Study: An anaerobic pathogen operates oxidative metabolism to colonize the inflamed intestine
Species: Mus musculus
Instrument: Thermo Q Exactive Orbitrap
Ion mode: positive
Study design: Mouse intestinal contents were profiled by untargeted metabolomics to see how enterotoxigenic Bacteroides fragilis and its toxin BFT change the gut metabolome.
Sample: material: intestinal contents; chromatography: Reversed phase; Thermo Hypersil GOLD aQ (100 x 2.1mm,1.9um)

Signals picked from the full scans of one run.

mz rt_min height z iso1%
85.085 11.08 8.8e5 - -
118.086 11.09 2.4e6 - -
74.096 11.10 1.5e6 - -
496.273 11.10 7.5e5 1 29
549.320 11.11 2.2e6 1 32
262.165 11.11 1.7e6 1 14
514.283 11.11 8.6e5 1 27
427.190 11.14 1.4e6 1 23
531.310 11.14 2.4e6 1 30
74.096 11.14 1.4e6 - -
83.061 11.15 1.3e6 - -
628.293 11.15 1.2e6 2 51
594.240 11.15 1.5e6 1 30
616.222 11.15 1.4e6 1 30
606.317 11.16 1.3e6 1 39
411.191 11.18 2.4e6 1 26
74.096 11.18 1.3e6 - -
118.086 11.20 2.1e6 - -
489.307 11.20 1.3e6 1 31
118.086 11.23 2.2e6 - -
260.149 11.23 1.3e6 1 12
288.181 11.23 1.0e6 1 18
349.258 11.26 1.4e6 1 21
434.181 11.27 1.4e6 1 21
74.096 11.27 1.2e6 - -
613.282 11.28 1.3e6 1 29
74.096 11.30 1.3e6 - -
612.372 11.33 5.3e6 2 69
74.096 11.34 2.4e6 - -
533.326 11.36 1.5e6 1 30
464.146 11.36 1.1e6 1 19
442.164 11.37 3.3e6 1 20
487.222 11.37 8.0e5 1 22
643.293 11.37 1.1e6 1 32
341.171 11.39 1.1e6 1 20
486.321 11.41 4.3e6 1 31
441.202 11.44 6.9e6 1 26
118.086 11.45 2.1e6 - -
319.165 11.48 2.7e6 1 19
118.086 11.48 2.1e6 - -
285.076 11.49 4.3e6 1 17
611.267 11.49 1.0e6 1 30
83.061 11.55 1.4e6 - -
85.085 11.55 9.6e5 - -
498.288 11.56 7.2e6 1 30
919.419 11.56 2.0e6 - -
944.959 11.56 1.9e6 1 77
153.318 11.56 7.5e5 - -
596.256 11.56 3.7e6 - -
946.461 11.56 9.8e5 - -
733.416 11.56 7.4e5 2 90
927.933 11.57 2.2e6 2 109
349.258 11.57 3.4e6 1 18
618.237 11.57 2.7e6 - -
919.921 11.57 1.9e6 2 74
516.299 11.57 1.5e6 - -
910.906 11.57 8.8e5 - -
632.786 11.57 8.5e5 - -
597.259 11.58 1.0e6 - -
945.461 11.59 1.9e6 - -
83.061 11.59 1.6e6 - -
462.267 11.60 9.6e5 - -
619.241 11.61 8.0e5 - -
650.389 11.62 8.8e5 3 79
83.061 11.62 1.7e6 - -
480.278 11.63 3.5e6 1 28
546.309 11.63 7.5e5 1 35
83.061 11.64 1.5e6 - -
118.086 11.64 1.6e6 - -
74.096 11.66 1.2e6 - -
406.295 11.66 7.9e5 1 24
403.102 11.66 7.4e5 1 29
83.061 11.67 1.4e6 - -
118.086 11.69 2.0e6 - -
90.526 11.70 7.1e5 - -
321.181 11.70 2.9e6 1 18
118.086 11.71 2.1e6 - -
309.087 11.74 2.6e6 1 19
118.086 11.74 2.2e6 - -
74.096 11.76 1.2e6 - -
585.397 11.80 7.7e5 1 26
118.086 11.83 2.2e6 - -
118.086 11.86 2.2e6 - -
74.096 11.86 1.5e6 - -
538.281 11.87 1.6e6 1 31
498.288 11.87 1.5e6 1 27
1031.590 11.87 1.0e6 1 71
364.269 11.87 7.8e5 1 18
462.267 11.87 7.4e5 1 27
480.278 11.88 5.0e6 1 30
336.238 11.88 1.1e6 1 19
319.211 11.88 1.0e6 1 19
118.086 11.89 2.4e6 - -
74.096 11.89 1.3e6 - -
83.061 11.90 1.5e6 - -
507.274 11.91 1.3e6 1 27
118.086 11.92 2.2e6 - -
456.311 11.94 1.1e6 1 30
74.096 11.98 1.3e6 - -
118.086 12.00 2.1e6 - -
74.096 12.01 1.3e6 - -
83.061 12.03 1.2e6 - -
593.333 12.04 1.5e6 1 39
118.086 12.04 2.4e6 - -
118.086 12.07 2.5e6 - -
467.286 12.07 7.2e5 1 17
74.096 12.08 1.5e6 - -
502.316 12.08 8.6e5 1 39
118.086 12.08 2.4e6 - -
80.050 12.09 7.6e5 - -
133.329 12.10 1.1e6 - -
114.619 12.10 1.1e6 - -
782.458 12.10 1.1e6 2 111
785.436 12.10 7.8e5 - -
538.281 12.10 3.9e6 1 28
462.267 12.10 2.7e6 1 31
1048.617 12.10 2.0e6 1 60
1040.103 12.10 1.4e6 1 95
773.944 12.10 1.3e6 2 88
1032.092 12.10 8.0e5 1 68
87.081 12.10 7.4e5 - -
561.356 12.11 1.2e6 1 42
74.096 12.12 2.1e6 - -
1040.605 12.12 1.5e6 1 46
575.336 12.12 1.4e6 1 35
500.295 12.12 1.3e6 - -
515.315 12.12 8.7e5 - -
497.304 12.12 8.0e5 - -
587.286 12.13 2.8e6 1 32
305.232 12.13 1.3e6 - -
467.286 12.14 2.1e6 1 33
83.061 12.15 1.8e6 - -
406.295 12.15 1.2e6 1 32
118.086 12.18 2.3e6 - -
74.096 12.18 1.4e6 - -
363.194 12.22 1.7e6 1 16
118.086 12.24 2.2e6 - -
74.096 12.24 1.3e6 - -
589.302 12.25 4.5e6 1 35
496.303 12.29 7.3e5 1 25
90.526 12.29 7.3e5 - -
406.295 12.30 3.4e6 1 27
325.155 12.30 1.7e6 1 20
370.212 12.30 1.1e6 1 22
502.316 12.31 7.8e5 1 32
336.253 12.35 1.6e6 1 22
532.294 12.36 3.2e6 1 26
549.320 12.36 1.6e6 1 31
595.272 12.37 9.5e5 1 26
363.195 12.37 1.0e6 1 17
118.086 12.40 2.2e6 - -
382.186 12.40 1.1e6 1 19
118.086 12.43 2.0e6 - -
496.273 12.46 1.3e6 1 27
536.265 12.47 1.6e6 1 28
118.086 12.48 2.3e6 - -
397.179 12.55 2.9e6 1 19
489.307 12.55 2.8e6 1 29
267.116 12.55 8.1e5 1 16
419.161 12.55 7.3e5 1 20
442.237 12.56 9.6e5 1 22
363.195 12.56 8.1e5 1 21
470.327 12.57 2.6e6 1 32
118.086 12.57 2.2e6 - -
694.377 12.57 1.5e6 2 72
517.331 12.60 2.4e6 1 27
500.304 12.60 7.8e5 1 28
442.316 12.61 3.9e6 1 25
607.175 12.61 1.4e6 1 33
118.086 12.62 2.1e6 - -
512.268 12.64 8.2e5 1 29
486.321 12.64 3.7e6 1 31
547.305 12.64 2.7e6 1 29
450.296 12.64 1.0e6 1 28
496.273 12.66 3.4e6 1 30
514.283 12.66 3.1e6 1 32
531.310 12.66 7.4e6 1 29
118.086 12.67 2.2e6 - -
345.181 12.68 8.1e5 1 20
118.086 12.69 2.1e6 - -
344.279 12.70 1.8e6 1 21
486.321 12.72 8.6e5 1 35
450.296 12.74 1.2e6 1 23
533.325 12.74 8.1e5 1 28
389.268 12.77 1.0e6 1 25
426.194 12.78 8.9e5 1 24
118.086 12.79 2.2e6 - -
514.283 12.82 1.0e6 1 28
486.321 12.83 2.1e6 1 33
74.096 12.84 2.7e6 - -
271.060 12.84 2.2e6 1 15
118.086 12.85 2.3e6 - -
452.312 12.86 8.3e6 1 26
597.287 12.86 6.3e6 1 27
344.279 12.86 1.2e6 1 18
74.096 12.87 2.2e6 - -
90.526 12.87 7.2e5 - -
83.061 12.87 1.6e6 - -
630.298 12.89 1.4e6 1 32
486.321 12.91 2.7e6 1 32
118.086 12.92 2.2e6 - -
118.086 12.93 2.3e6 - -
452.312 12.96 1.1e6 1 24
597.287 12.96 2.5e6 1 27
118.086 12.96 2.4e6 - -
517.331 12.96 1.4e6 1 34
216.196 12.96 1.0e6 1 14
90.526 12.98 7.3e5 - -
118.086 13.03 2.2e6 - -
563.336 13.03 3.5e6 1 31
546.310 13.03 3.9e6 1 33
472.342 13.04 1.4e6 1 33
506.348 13.05 7.9e5 1 33
74.096 13.06 1.7e6 - -
452.312 13.06 9.5e5 1 27
504.262 13.07 7.9e5 1 25
514.283 13.08 2.5e6 1 27
536.265 13.08 1.3e6 1 33
118.086 13.09 2.4e6 - -
494.257 13.09 8.9e5 1 22
74.096 13.10 2.7e6 - -
83.061 13.10 1.6e6 - -
211.133 13.10 4.9e6 - -
389.268 13.10 1.2e6 1 26
371.258 13.10 8.5e5 1 23
407.279 13.11 8.9e5 1 27
309.160 13.12 8.1e5 - -
211.133 13.14 8.1e6 1 1
212.136 13.14 1.1e6 - -
74.096 13.14 1.7e6 - -
90.526 13.14 8.2e5 - -
87.081 13.14 7.4e5 - -
480.278 13.15 6.7e6 1 28
538.281 13.15 2.3e6 1 32
1031.590 13.15 2.0e6 1 69
1048.617 13.15 1.5e6 1 67
510.327 13.15 9.9e5 1 27
561.357 13.15 9.5e5 1 33
83.061 13.16 1.8e6 - -
462.267 13.16 8.7e5 1 26
464.283 13.18 3.8e6 1 28
500.304 13.18 3.1e6 1 26
482.293 13.18 2.7e6 1 27
521.347 13.18 1.3e6 1 32
522.286 13.18 8.0e5 1 28
503.337 13.19 7.3e5 1 38
74.096 13.19 1.7e6 - -
452.312 13.20 1.3e6 1 27
506.348 13.20 1.7e6 1 32
83.061 13.21 1.8e6 - -
506.278 13.21 1.1e6 1 26
118.086 13.21 2.4e6 - -
331.248 13.21 1.1e6 1 19
503.314 13.22 1.1e6 1 29
87.081 13.22 9.3e5 - -
562.360 13.23 7.2e5 - -
462.267 13.23 4.9e6 1 30
538.281 13.23 4.3e6 - -
133.329 13.23 1.5e6 - -
1048.617 13.24 5.1e6 1 69
554.245 13.24 8.6e5 - -
114.619 13.24 7.5e5 - -
191.164 13.24 1.0e6 1 12
539.284 13.24 1.1e6 - -
85.085 13.25 8.7e5 - -
561.357 13.26 2.1e6 - -
535.305 13.26 1.4e6 1 29
520.363 13.26 7.5e5 1 34
118.086 13.27 2.4e6 1 8
83.061 13.28 2.0e6 - -
74.096 13.28 1.7e6 - -
118.086 13.30 2.6e6 - -
644.313 13.30 1.1e6 1 39
506.348 13.31 7.4e5 1 29
407.203 13.32 1.0e6 1 20
452.261 13.33 8.2e5 1 23
74.096 13.34 1.7e6 - -
83.061 13.35 1.7e6 - -
504.262 13.36 7.4e6 1 28
589.302 13.37 9.8e5 1 36
517.330 13.38 7.5e5 1 29
392.300 13.41 6.6e6 1 22
83.061 13.41 1.7e6 - -
369.225 13.41 7.5e6 1 21
311.221 13.41 3.4e6 1 20
118.086 13.41 2.5e6 - -
329.232 13.41 1.7e6 1 20
293.211 13.41 1.4e6 1 24
90.526 13.41 7.8e5 - -
118.086 13.42 2.4e6 - -
519.332 13.43 9.2e5 1 29
529.294 13.45 1.8e6 1 28
118.086 13.50 2.3e6 - -
470.326 13.50 2.1e6 1 29
205.144 13.52 1.0e6 - -
205.143 13.54 1.3e6 1 11
515.315 13.55 2.4e6 1 29
482.293 13.56 5.4e6 1 30
90.526 13.56 7.5e5 - -
517.331 13.56 7.3e5 1 34
222.170 13.56 7.2e5 1 12
464.283 13.56 2.0e6 1 29
118.086 13.58 2.6e6 - -
83.061 13.58 1.8e6 - -
537.320 13.58 7.7e5 1 30
355.245 13.59 8.2e6 1 22
487.342 13.59 2.9e6 1 31
297.242 13.59 5.2e6 1 21
315.253 13.59 4.2e6 1 18
350.290 13.59 3.4e6 1 20
279.232 13.59 2.6e6 1 22
838.534 13.60 8.9e5 1 52
426.321 13.60 6.8e6 1 25
391.284 13.60 2.0e6 1 24
914.566 13.60 1.2e6 1 59
355.263 13.60 3.1e6 1 23
994.522 13.60 2.3e6 1 55
413.266 13.61 1.3e6 1 27
244.191 13.61 2.4e6 - -
214.180 13.62 8.0e5 - -
289.248 13.64 4.8e6 1 16
226.180 13.64 4.3e6 1 13
266.173 13.64 1.1e6 1 15
90.526 13.65 7.9e5 - -
118.086 13.66 2.4e6 - -
83.061 13.68 1.7e6 - -
857.447 13.68 8.3e5 2 102
515.315 13.68 2.9e6 1 26
480.278 13.68 1.1e6 1 34
118.086 13.69 2.5e6 - -
506.278 13.73 1.4e6 1 25
246.243 13.73 1.4e6 1 14
74.096 13.74 2.0e6 - -
498.288 13.74 9.5e5 1 28
193.159 13.78 1.3e6 - -
259.096 13.81 8.1e6 1 16
118.086 13.81 2.6e6 - -
320.243 13.81 1.2e6 1 16
249.185 13.81 9.6e5 1 18
303.217 13.81 9.0e5 1 20
267.195 13.81 8.5e5 1 19
376.306 13.84 2.6e6 1 21
680.400 13.84 1.7e6 1 37
353.230 13.84 1.5e6 1 17
295.227 13.84 8.9e5 1 19
348.274 13.84 5.6e6 1 20
118.086 13.85 2.5e6 - -
436.290 13.86 7.7e5 1 23
90.526 13.88 7.5e5 - -
506.348 13.88 1.7e6 1 33
511.303 13.88 1.5e6 1 31
489.321 13.88 1.4e6 1 33
520.363 13.89 1.9e6 1 35
503.337 13.89 1.7e6 1 30
262.238 13.90 1.4e6 1 16
426.321 13.90 1.3e6 1 25
118.086 13.91 2.7e6 - -
391.284 13.93 4.0e6 1 26
118.086 13.93 2.5e6 - -
431.277 13.93 2.0e6 1 24
355.263 13.94 3.9e6 1 25
817.582 13.94 3.2e6 1 49
839.564 13.94 1.9e6 1 49
480.278 13.95 7.8e5 1 27
506.348 14.04 1.2e6 1 33
489.321 14.04 1.1e6 1 30
511.303 14.04 1.0e6 1 30
471.310 14.04 7.2e5 1 32
83.061 14.05 1.8e6 - -
379.295 14.05 1.0e6 1 23
490.291 14.05 1.0e6 1 24
535.349 14.05 8.1e5 1 34
90.526 14.05 7.3e5 - -
118.086 14.07 2.4e6 - -
373.273 14.07 6.5e6 1 26
74.096 14.08 2.7e6 - -
391.284 14.08 8.1e5 1 25
242.284 14.11 7.2e5 1 20
118.086 14.12 2.7e6 - -
464.283 14.12 1.7e6 1 26
522.286 14.12 1.7e6 1 26
482.293 14.13 3.4e6 1 26
412.306 14.13 1.2e6 1 24
83.061 14.13 1.7e6 - -
326.232 14.13 7.6e5 1 22
74.096 14.14 3.2e6 - -
118.086 14.14 2.7e6 - -
83.061 14.19 1.7e6 - -
80.050 14.20 7.7e5 - -
452.337 14.21 5.2e6 1 27
389.268 14.21 5.1e6 1 25
353.247 14.21 3.3e6 1 25
830.577 14.21 2.0e6 1 47
835.533 14.21 1.7e6 1 52
371.258 14.21 1.6e6 1 26
394.226 14.22 1.7e6 1 17
464.283 14.23 1.3e6 1 27
517.331 14.23 3.6e6 1 30
500.304 14.23 1.2e6 1 26
482.293 14.23 8.6e5 1 32
